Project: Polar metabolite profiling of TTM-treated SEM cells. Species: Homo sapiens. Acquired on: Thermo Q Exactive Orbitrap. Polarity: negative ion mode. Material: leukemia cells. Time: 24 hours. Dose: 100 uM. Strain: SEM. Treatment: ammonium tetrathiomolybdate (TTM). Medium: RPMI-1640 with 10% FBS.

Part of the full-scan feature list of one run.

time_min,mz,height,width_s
3.22,187.061,2.9e5,29
3.24,209.009,2.3e6,15
3.24,448.918,1.4e6,20
3.24,430.939,1.3e6,11
3.24,427.909,9.0e5,6
3.24,135.030,8.7e5,98
3.24,184.952,8.3e5,10
3.24,187.948,4.7e5,18
3.24,301.056,3.7e5,42
3.24,277.056,3.5e5,16
3.24,73.029,3.1e5,23
3.26,426.975,2.4e6,16
3.26,876.866,2.2e6,15
3.26,526.860,7.8e5,20
3.26,133.040,7.1e5,17
3.26,878.862,6.6e5,13
3.26,187.024,5.6e5,15
3.26,247.045,4.6e5,21
3.26,168.999,2.7e5,7
3.28,106.736,1.5e6,25
3.28,857.884,1.2e6,19
3.28,109.040,1.1e6,36
3.28,552.934,5.9e5,9
3.28,886.854,5.3e5,15
3.28,256.046,5.2e5,17
3.28,195.077,3.8e5,7
3.28,98.024,2.8e5,7
3.30,152.983,8.9e5,6
3.30,213.962,6.4e5,18
3.30,217.035,6.4e5,24
3.30,427.170,5.7e5,10
3.30,255.044,5.0e5,14
3.30,404.928,4.5e5,15
3.30,230.954,4.4e5,7
3.30,213.981,4.4e5,22
3.30,173.045,3.5e5,32
3.30,101.024,3.3e5,23
3.32,383.950,2.4e6,18
3.32,166.050,1.1e6,23
3.32,184.952,1.0e6,6
3.32,877.867,6.1e5,16
3.32,111.045,4.4e5,33
3.32,188.952,4.3e5,11
3.32,99.009,3.8e5,26
3.32,335.016,3.6e5,6
3.32,788.546,3.6e5,13
3.32,203.056,3.0e5,17
3.34,127.971,1.7e6,23
3.34,144.958,1.4e6,25
3.34,152.995,8.7e5,7
3.34,169.007,7.7e5,20
3.36,153.006,3.3e6,40
3.36,190.969,1.8e6,22
3.36,184.978,1.0e6,8
3.36,199.948,9.9e5,24
3.36,291.948,9.4e5,11
3.36,172.953,7.8e5,13
3.36,427.000,7.6e5,8
3.36,858.879,6.3e5,11
3.36,140.989,5.7e5,15
3.38,111.056,1.3e6,15
3.38,185.009,6.2e5,13
3.38,139.981,4.8e5,15
3.40,341.956,8.1e5,20
3.41,128.964,2.7e6,28
3.41,200.955,1.9e6,26
3.41,143.966,7.7e5,11
3.41,171.961,3.9e5,21
3.43,141.955,2.1e6,30
3.43,844.893,1.2e6,10
3.43,127.976,6.9e5,20
3.43,143.958,6.5e5,14
3.43,80.980,5.2e5,18
3.45,261.958,3.0e6,21
3.45,82.996,2.7e6,52
3.45,139.963,1.4e6,29
3.45,108.975,1.3e6,31
3.47,185.960,2.4e6,31
3.47,384.942,2.2e6,26
3.47,184.061,1.8e6,15
3.47,153.988,1.5e6,18
3.47,84.975,5.8e5,17
3.49,155.988,1.2e6,10
3.49,293.952,1.1e6,18
3.49,520.962,1.1e6,11
3.49,175.024,1.0e6,7
3.49,137.978,8.3e5,15
3.49,109.983,7.9e5,15
3.53,618.955,1.4e6,8
3.53,120.009,1.2e6,8
3.53,91.436,8.1e5,8
3.55,127.003,2.3e6,22
3.55,92.014,1.4e6,21
3.57,138.968,2.8e6,47
3.57,137.035,1.6e6,15
3.57,394.751,1.6e6,10
3.57,156.002,1.2e6,13
3.57,110.992,8.7e5,16
3.59,178.987,1.3e6,9
3.59,239.019,1.2e6,13
3.61,416.946,1.6e6,15
3.61,184.022,1.3e6,6
3.64,494.889,2.3e6,13
3.64,155.962,1.6e6,25
3.66,226.009,1.9e6,7
3.68,138.988,2.9e6,14
3.68,278.983,2.9e6,25
3.68,197.982,2.2e6,13
3.68,212.017,2.1e6,14
3.70,260.969,1.7e6,6
3.70,218.989,1.6e6,11
3.74,261.973,3.4e6,15
3.76,155.976,3.1e6,47
3.78,126.986,1.7e6,30
3.80,246.984,2.3e6,8
3.80,156.001,1.9e6,14
3.82,243.984,3.0e6,13
3.84,197.982,3.1e6,9
3.85,230.994,2.3e6,16
3.87,218.990,1.7e6,9
3.89,215.987,2.1e6,16
3.91,168.045,3.3e6,22
3.91,159.985,2.1e6,8
3.93,140.990,2.0e6,10
3.99,201.996,2.7e6,14
4.01,243.984,2.5e6,5
4.03,154.993,2.9e6,47
4.03,170.991,2.2e6,13
4.07,198.986,2.5e6,11
4.14,173.006,3.0e6,28
4.14,257.951,2.9e6,9
4.14,394.755,2.5e6,22
4.16,153.988,3.5e6,34
4.16,155.976,3.0e6,18
4.16,176.983,2.7e6,25
4.18,170.991,2.5e6,11
4.24,228.007,2.6e6,38
4.24,105.022,2.4e6,13
4.24,160.489,2.0e6,8
4.28,215.987,1.8e6,14
4.30,189.979,3.6e6,36
4.30,173.006,3.1e6,16
4.35,138.968,2.3e6,29
4.37,243.984,3.2e6,7
4.39,91.731,2.5e6,40
4.39,156.001,2.3e6,5
4.43,188.983,3.5e6,36
4.45,82.996,3.0e6,23
4.45,259.962,2.5e6,9
4.45,241.973,1.9e6,12
4.47,257.955,2.8e6,14
4.51,310.977,2.9e6,10
4.51,78.905,2.2e6,74
4.58,206.989,3.4e6,37
4.58,228.007,3.1e6,28
4.60,88.105,3.1e6,78
4.60,230.994,3.0e6,44
4.60,168.045,2.9e6,26
4.62,173.006,2.8e6,11
4.66,235.977,3.5e6,63
4.66,243.984,3.2e6,10
4.66,155.976,3.0e6,16
4.68,198.985,3.1e6,9
4.68,88.107,2.3e6,32
4.70,233.976,3.2e6,78
4.72,260.968,3.3e6,8
4.72,395.173,3.2e6,11
4.72,258.090,2.7e6,7
4.74,178.986,2.6e6,53
4.79,88.106,3.5e6,68
4.83,243.989,2.9e6,20
4.85,154.003,3.3e6,20
4.87,91.731,2.6e6,32
4.89,189.979,2.8e6,31
4.89,200.013,2.6e6,10
4.89,259.962,2.5e6,9
4.89,173.006,2.3e6,13
4.91,259.969,3.5e6,20
4.91,260.968,3.1e6,14
4.91,156.001,2.4e6,20
4.91,205.974,2.4e6,16
4.91,261.988,2.4e6,8
4.91,198.985,2.4e6,20
4.93,215.987,2.6e6,14
4.93,235.977,2.4e6,20
4.93,178.987,1.9e6,13
4.95,159.984,2.9e6,18
4.95,168.045,2.7e6,18
4.97,394.752,2.7e6,16
4.97,258.090,2.3e6,11
4.98,126.986,3.6e6,18
4.98,167.034,2.6e6,6
4.98,261.989,2.4e6,7
4.98,82.996,2.3e6,9
4.98,201.996,1.9e6,11
5.00,154.993,2.0e6,17
5.02,490.115,2.3e6,13
5.02,214.009,2.1e6,8
5.02,395.172,1.7e6,16
5.02,120.999,1.6e6,26
5.04,263.971,2.4e6,7
5.06,148.994,2.9e6,55
5.06,316.039,2.9e6,9
5.08,168.030,1.1e6,20
5.10,199.022,2.9e6,17
5.10,197.982,2.1e6,8
5.10,255.232,1.7e6,69
5.10,186.956,1.6e6,29
5.10,129.019,1.6e6,10
5.12,380.985,1.8e6,13
5.12,379.977,1.6e6,20
5.12,123.056,1.1e6,16
5.14,80.965,2.7e6,33
5.14,200.013,1.4e6,16
5.18,105.019,1.6e6,11
5.18,726.994,1.4e6,16
5.18,157.062,9.6e5,13
5.20,305.977,1.3e6,9
5.21,625.949,2.1e6,58
5.23,116.035,1.2e6,15
5.23,185.964,1.0e6,31
5.25,188.983,1.4e6,11
5.25,156.996,1.2e6,13
5.25,155.976,9.9e5,24
5.25,271.045,8.6e5,13
5.25,155.966,6.6e5,8
5.27,262.988,1.6e6,21
5.27,187.022,1.0e6,16
5.29,217.020,2.7e6,26
5.29,157.123,1.5e6,17
5.31,292.964,3.4e6,40
5.31,382.947,1.9e6,15
5.31,460.904,1.2e6,7
5.33,171.004,3.3e6,25
5.33,198.040,1.0e6,9
5.33,283.264,1.0e6,17
5.33,108.003,7.8e5,14
5.33,125.024,5.9e5,9
5.35,566.976,1.2e6,29
5.37,214.994,1.0e6,9
5.37,184.061,8.5e5,22
5.39,293.175,1.5e6,23
5.39,380.986,7.1e5,7
5.41,228.950,3.2e6,34
5.41,126.968,2.2e6,32
5.41,289.953,8.9e5,12
5.43,270.061,1.5e6,18
5.44,142.963,1.0e6,23
5.44,122.024,5.2e5,9
5.46,98.024,2.8e6,39
5.46,145.014,2.0e6,32
5.46,166.054,1.9e6,40
5.46,127.003,1.4e6,22
5.46,113.024,1.0e6,6
5.46,177.040,7.4e5,12
5.48,153.992,3.6e6,15
5.48,150.002,7.9e5,7
5.50,123.998,3.5e6,59
5.50,317.051,9.5e5,8
5.52,814.919,1.2e6,10
5.54,247.062,1.7e6,10
5.58,101.024,3.2e6,15
5.58,125.024,1.3e6,14
5.58,198.001,1.0e6,33
5.60,73.029,1.7e6,13
5.60,321.063,1.5e6,17
5.60,154.996,1.5e6,45
5.60,149.045,1.4e6,26
5.60,214.986,1.2e6,21
5.62,394.907,1.1e6,6
5.62,229.992,8.5e5,12
5.62,78.905,6.9e5,30
5.64,100.040,1.1e6,37
5.64,202.986,9.0e5,15
5.64,119.035,7.7e5,14
5.64,257.869,7.7e5,13
5.66,82.030,6.8e5,23
5.66,219.175,6.5e5,14
5.67,306.970,1.8e6,29
5.67,394.756,1.6e6,28
5.67,173.045,1.1e6,12
5.67,131.035,1.0e6,12
5.69,112.986,9.1e5,24
5.71,169.988,9.7e5,9
5.71,256.973,8.8e5,6
5.71,122.024,7.7e5,7
5.71,233.976,7.0e5,17
5.73,395.173,2.1e6,24
5.73,120.999,1.1e6,16
5.73,205.973,8.9e5,10
5.75,244.007,7.0e5,7
5.79,791.014,1.5e6,60
5.79,316.039,6.1e5,5
5.83,416.946,2.5e6,69
5.83,394.915,2.1e6,14
5.83,185.964,8.0e5,25
5.83,154.981,6.7e5,15
5.83,137.035,6.4e5,29
5.85,395.007,3.1e6,63
5.85,396.933,1.6e6,85
5.85,269.031,8.1e5,26
5.85,345.001,8.0e5,7
5.85,198.985,7.9e5,13
5.85,201.020,7.9e5,16
5.87,429.935,1.5e6,23
5.87,111.994,1.1e6,17
5.89,151.980,2.8e6,44
5.89,154.014,1.9e6,53
5.89,293.967,6.9e5,6
5.89,98.993,6.3e5,64
5.90,823.913,1.3e6,49
5.92,319.003,9.2e5,23
5.92,155.035,8.9e5,37
5.92,156.001,7.0e5,30
5.92,152.984,6.6e5,7
5.94,395.179,1.8e6,43
5.94,169.995,7.9e5,20
5.94,131.035,7.6e5,10
5.96,822.910,3.1e6,59
5.98,394.748,1.4e6,33
6.02,159.029,1.5e6,20
6.02,154.057,7.3e5,14
6.02,184.022,6.0e5,10
6.02,123.986,5.9e5,14
6.04,201.088,3.2e6,18
6.04,257.959,5.8e5,10
6.06,84.332,4.5e5,22
6.10,394.892,8.1e5,16
6.12,214.986,7.4e5,14
6.12,568.982,5.9e5,12
6.15,123.994,7.3e5,17
6.17,394.915,1.8e6,8
6.17,814.920,1.4e6,30
6.17,395.044,7.9e5,10
6.19,395.014,1.6e6,13
6.19,307.002,1.5e6,16
6.19,305.969,7.7e5,15
6.19,124.986,6.5e5,18
6.19,201.001,6.2e5,12
6.21,494.889,1.0e6,44
6.21,189.991,7.7e5,23
6.21,232.985,5.9e5,17
6.21,154.981,5.4e5,7
6.23,138.002,9.6e5,30
6.23,228.978,7.0e5,12
6.23,172.022,6.9e5,17
6.23,228.007,4.9e5,13
6.25,394.922,3.2e6,55
6.25,306.966,2.0e6,33
6.25,219.175,8.6e5,30
6.25,91.731,5.8e5,17
6.27,157.061,3.0e6,15
6.27,139.051,2.1e6,18
6.27,88.106,9.0e5,38
6.27,366.970,7.8e5,12
6.27,243.989,6.3e5,16
6.27,166.014,6.2e5,65
6.29,171.014,6.4e5,13
6.31,306.970,1.6e6,30
6.31,171.139,7.8e5,76
6.31,152.984,7.8e5,18
6.31,146.024,4.3e5,9
6.33,395.174,1.6e6,31
6.33,307.003,1.3e6,13
6.33,258.975,6.5e5,15
6.35,153.999,1.9e6,22
6.35,277.989,1.7e6,47
6.36,108.003,2.7e5,13
6.38,123.008,5.1e5,58
6.40,394.751,1.2e6,8
6.40,154.996,7.2e5,13
6.40,690.029,5.0e5,7
6.40,88.107,4.4e5,10
6.42,172.957,7.3e5,10
6.42,380.986,5.1e5,52
6.42,171.004,4.1e5,14
6.44,828.893,9.0e5,14
6.46,122.024,4.8e5,60
6.48,813.923,1.7e6,69
6.48,115.076,1.1e6,90
6.48,394.900,7.9e5,8
6.48,369.012,6.6e5,12
6.48,175.009,4.2e5,6
6.48,198.004,3.3e5,9
6.50,129.019,2.6e6,7
6.50,689.026,1.4e6,20
6.52,568.981,1.4e6,20
6.52,366.970,7.6e5,10
6.52,761.968,7.5e5,15
6.54,659.013,1.2e6,14
6.54,101.061,9.4e5,54
6.54,345.026,5.5e5,18
6.54,112.985,4.1e5,12
6.54,731.035,3.4e5,10
6.54,229.015,3.0e5,13
6.56,152.035,3.1e6,7
6.56,834.901,7.1e5,14
6.56,87.045,6.4e5,85
6.56,103.040,3.7e5,13
6.58,334.046,1.1e6,13
